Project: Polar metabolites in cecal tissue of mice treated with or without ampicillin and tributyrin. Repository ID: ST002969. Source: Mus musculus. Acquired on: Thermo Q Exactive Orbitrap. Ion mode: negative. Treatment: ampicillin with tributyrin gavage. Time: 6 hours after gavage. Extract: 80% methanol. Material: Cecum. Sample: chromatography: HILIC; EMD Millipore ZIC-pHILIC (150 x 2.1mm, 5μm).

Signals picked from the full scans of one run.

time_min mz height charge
2.15 327.233 5.2e6 1
2.15 116.929 1.2e6 -
2.15 72.990 1.0e6 -
2.15 329.249 9.6e5 1
2.15 311.296 8.3e5 1
2.15 305.248 7.9e5 1
2.15 362.237 7.7e5 1
2.15 390.268 4.6e5 1
2.15 281.143 4.3e5 -
2.15 307.264 4.2e5 1
2.15 747.518 8.3e7 1
2.15 773.533 1.5e7 -
2.15 745.503 1.0e7 -
2.15 641.573 5.9e6 1
2.15 771.518 5.8e6 -
2.15 687.579 4.8e6 1
2.15 605.406 4.4e6 1
2.15 761.533 2.9e6 1
2.15 715.610 2.2e6 1
2.15 639.557 1.6e6 1
2.15 556.269 1.1e6 1
2.15 534.284 1.1e6 1
2.15 447.333 9.6e5 1
2.15 733.503 8.7e5 -
2.15 477.343 7.6e5 1
2.15 759.518 7.4e5 -
2.15 695.466 7.3e5 1
2.15 601.412 7.2e5 1
2.15 743.487 6.8e5 -
2.15 868.571 6.4e5 1
2.15 848.599 5.6e5 -
2.15 724.988 5.3e5 -
2.15 767.487 5.2e5 1
2.15 477.286 4.5e5 1
2.15 731.524 4.4e5 -
2.15 655.148 4.4e5 -
2.15 705.487 4.1e5 1
2.18 255.233 1.0e8 1
2.18 283.264 7.4e7 1
2.18 375.275 5.8e7 1
2.18 281.248 1.0e7 1
2.18 279.233 8.8e6 1
2.18 374.245 2.4e6 -
2.18 420.250 2.1e6 1
2.18 393.278 1.1e6 1
2.18 329.270 1.1e6 1
2.18 301.217 1.1e6 1
2.18 365.246 9.4e5 -
2.18 271.228 8.3e5 1
2.18 269.248 6.8e5 -
2.18 299.259 4.7e5 1
2.18 390.286 4.6e5 1
2.18 244.101 4.3e5 -
2.18 417.286 4.1e5 -
2.18 251.096 4.0e5 -
2.18 613.541 1.4e7 1
2.18 459.203 5.7e6 1
2.18 695.565 5.0e6 1
2.18 659.547 3.4e6 1
2.18 667.533 3.1e6 1
2.18 723.595 2.5e6 1
2.18 611.526 2.2e6 1
2.18 449.312 1.5e6 1
2.18 609.510 1.4e6 1
2.18 870.587 1.2e6 1
2.18 694.567 1.1e6 -
2.18 798.541 1.1e6 1
2.18 671.466 1.1e6 1
2.18 552.273 1.0e6 1
2.18 637.542 9.2e5 1
2.18 843.560 9.1e5 -
2.18 666.536 8.7e5 -
2.18 658.516 8.4e5 1
2.18 697.479 7.8e5 1
2.18 770.568 7.4e5 -
2.18 723.981 6.1e5 -
2.18 492.309 5.3e5 -
2.18 559.473 5.0e5 1
2.18 673.479 4.7e5 1
2.18 538.351 4.1e5 -
2.18 556.304 3.8e5 -
2.21 61.988 1.4e6 -
2.21 297.243 1.1e6 1
2.21 236.096 9.3e5 -
2.21 239.060 8.9e5 -
2.21 128.010 5.8e5 -
2.21 419.302 4.7e5 1
2.21 746.513 4.2e7 -
2.21 750.544 3.6e7 1
2.21 774.543 2.0e7 1
2.21 772.528 1.8e7 -
2.21 790.539 1.0e7 1
2.21 788.523 5.5e6 1
2.21 778.576 3.8e6 1
2.21 770.512 3.6e6 -
2.21 528.273 2.8e6 1
2.21 506.289 2.2e6 1
2.21 744.500 1.6e6 -
2.21 734.512 1.1e6 1
2.21 760.528 1.1e6 -
2.21 845.575 8.4e5 -
2.21 630.486 8.2e5 1
2.21 786.508 8.1e5 1
2.21 504.273 7.1e5 1
2.21 866.554 5.5e5 1
2.21 508.305 5.3e5 -
2.21 526.257 5.0e5 1
2.21 583.495 3.9e5 -
2.23 253.217 1.7e6 1
2.23 301.238 1.0e6 1
2.23 347.244 8.7e5 -
2.23 277.217 8.0e5 1
2.23 107.036 7.4e5 -
2.23 241.217 5.8e5 -
2.24 722.513 5.2e7 1
2.24 766.539 2.3e7 1
2.24 720.498 1.7e7 1
2.24 764.524 1.3e7 1
2.24 742.540 1.2e7 1
2.24 726.545 1.1e7 1
2.24 585.510 1.1e7 1
2.24 762.508 1.1e7 1
2.24 740.524 7.7e6 1
2.24 738.508 7.5e6 1
2.24 698.513 6.4e6 1
2.24 447.134 2.0e6 1
2.24 736.528 1.8e6 1
2.24 850.561 1.8e6 -
2.24 736.492 1.8e6 1
2.24 794.570 1.6e6 1
2.24 672.498 1.4e6 1
2.24 694.482 8.5e5 -
2.24 708.498 7.9e5 1
2.24 760.492 7.4e5 1
2.24 718.481 6.9e5 -
2.24 449.151 5.2e5 -
2.24 510.320 5.0e5 1
2.24 732.497 4.9e5 -
2.24 810.565 4.5e5 1
2.24 763.545 4.5e5 -
2.24 756.554 4.1e5 1
2.27 700.529 1.1e7 1
2.27 714.509 4.4e6 1
2.27 854.592 3.8e6 1
2.27 716.524 2.6e6 1
2.27 852.576 2.3e6 1
2.27 846.587 1.8e6 1
2.27 712.492 9.5e5 1
2.27 696.497 6.7e5 -
2.27 557.478 5.3e5 1
2.29 227.202 2.5e6 1
2.29 269.212 4.9e5 1
2.30 830.592 6.8e6 1
2.30 826.561 6.6e6 1
2.30 828.576 5.4e6 1
2.30 844.571 1.6e6 -
2.30 824.545 1.4e6 1
2.30 851.564 9.7e5 -
2.32 225.186 4.4e5 1
2.33 802.560 1.7e7 1
2.33 804.575 1.3e7 1
2.33 800.545 2.0e6 1
2.33 842.556 1.8e6 -
2.33 816.541 5.6e5 1
2.33 812.580 4.7e5 1
2.35 295.228 9.6e5 1
2.35 223.170 5.0e5 1
2.35 193.090 4.0e5 -
2.36 818.556 4.8e6 1
2.36 820.570 3.1e6 1
2.36 555.273 1.9e6 1
2.36 788.580 6.2e5 1
2.38 239.165 5.4e5 1
2.39 777.548 1.2e6 -
2.39 509.289 7.7e5 1
2.41 199.170 1.5e6 1
2.42 507.273 1.1e6 1
2.42 621.401 4.9e5 -
2.44 311.223 6.8e5 1
2.45 483.273 6.0e5 1
2.45 869.556 4.1e5 1
2.47 106.041 3.1e6 -
2.47 60.009 1.2e6 -
2.50 171.139 3.6e6 1
2.50 213.150 5.3e5 1
2.51 857.519 8.7e6 1
2.51 859.533 5.5e6 1
2.51 855.503 1.8e6 1
2.51 838.561 1.6e6 1
2.54 834.527 9.8e6 1
2.54 861.550 7.2e6 1
2.54 810.530 4.9e6 1
2.57 833.519 9.5e6 -
2.57 831.504 8.3e5 1
2.57 784.514 4.0e5 1
2.60 786.530 4.8e6 1
2.60 807.503 7.6e5 1
2.63 87.045 1.2e6 1
2.63 788.545 9.2e6 1
2.63 538.321 6.4e5 -
